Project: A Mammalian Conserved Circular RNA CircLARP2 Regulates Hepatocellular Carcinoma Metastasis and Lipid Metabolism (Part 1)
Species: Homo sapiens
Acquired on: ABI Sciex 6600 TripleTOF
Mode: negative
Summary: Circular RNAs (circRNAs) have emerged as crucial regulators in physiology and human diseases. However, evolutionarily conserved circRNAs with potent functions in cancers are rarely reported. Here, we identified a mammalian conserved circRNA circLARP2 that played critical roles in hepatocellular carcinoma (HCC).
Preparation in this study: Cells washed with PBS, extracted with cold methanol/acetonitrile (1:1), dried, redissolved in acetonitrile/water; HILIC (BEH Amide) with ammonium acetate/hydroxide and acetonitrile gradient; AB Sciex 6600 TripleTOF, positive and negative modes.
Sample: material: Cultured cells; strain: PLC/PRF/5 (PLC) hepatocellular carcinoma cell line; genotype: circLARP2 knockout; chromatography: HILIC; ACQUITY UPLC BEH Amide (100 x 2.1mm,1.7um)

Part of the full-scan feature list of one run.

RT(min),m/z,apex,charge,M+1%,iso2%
3.06,236.087,5.2e3,1,13,-
3.06,371.254,3.9e3,-,-,-
3.06,526.292,3.0e3,-,-,-
3.06,559.315,2.4e3,-,-,-
3.06,190.036,2.1e3,1,16,-
3.06,582.233,1.4e3,1,38,-
3.06,353.050,1.1e3,-,-,-
3.06,520.251,9.2e2,-,-,-
3.07,318.091,7.9e3,1,17,-
3.07,305.055,3.1e3,1,17,-
3.07,164.837,1.9e3,-,-,-
3.07,560.329,1.7e3,-,-,-
3.07,450.296,1.6e3,-,-,-
3.08,343.089,2.3e3,-,-,-
3.09,229.134,6.0e3,-,-,-
3.09,504.307,2.7e3,1,26,-
3.09,494.238,2.4e3,1,29,47
3.09,233.092,2.2e3,-,-,-
3.09,492.308,1.5e3,-,-,-
3.09,345.084,1.2e3,-,-,-
3.09,157.122,1.1e3,-,-,-
3.11,209.056,1.2e3,-,-,-
3.11,858.518,1.0e3,-,-,-
3.11,137.891,9.2e2,-,-,-
3.12,220.064,3.5e3,-,-,-
3.12,162.840,2.7e3,-,-,-
3.12,154.061,2.4e3,1,11,-
3.12,310.117,1.8e3,-,-,-
3.12,579.390,1.3e3,-,-,-
3.13,99.925,3.1e3,-,-,-
3.15,92.928,5.7e3,-,-,-
3.15,582.236,1.7e3,1,30,48
3.17,294.132,3.5e3,-,-,-
3.17,190.035,2.6e3,-,-,-
3.17,352.222,1.1e3,-,-,-
3.17,281.014,1.1e3,-,-,-
3.17,558.235,1.0e3,-,-,-
3.18,409.343,2.9e3,1,28,13
3.18,250.058,2.6e3,1,18,38
3.20,231.079,4.1e3,1,14,-
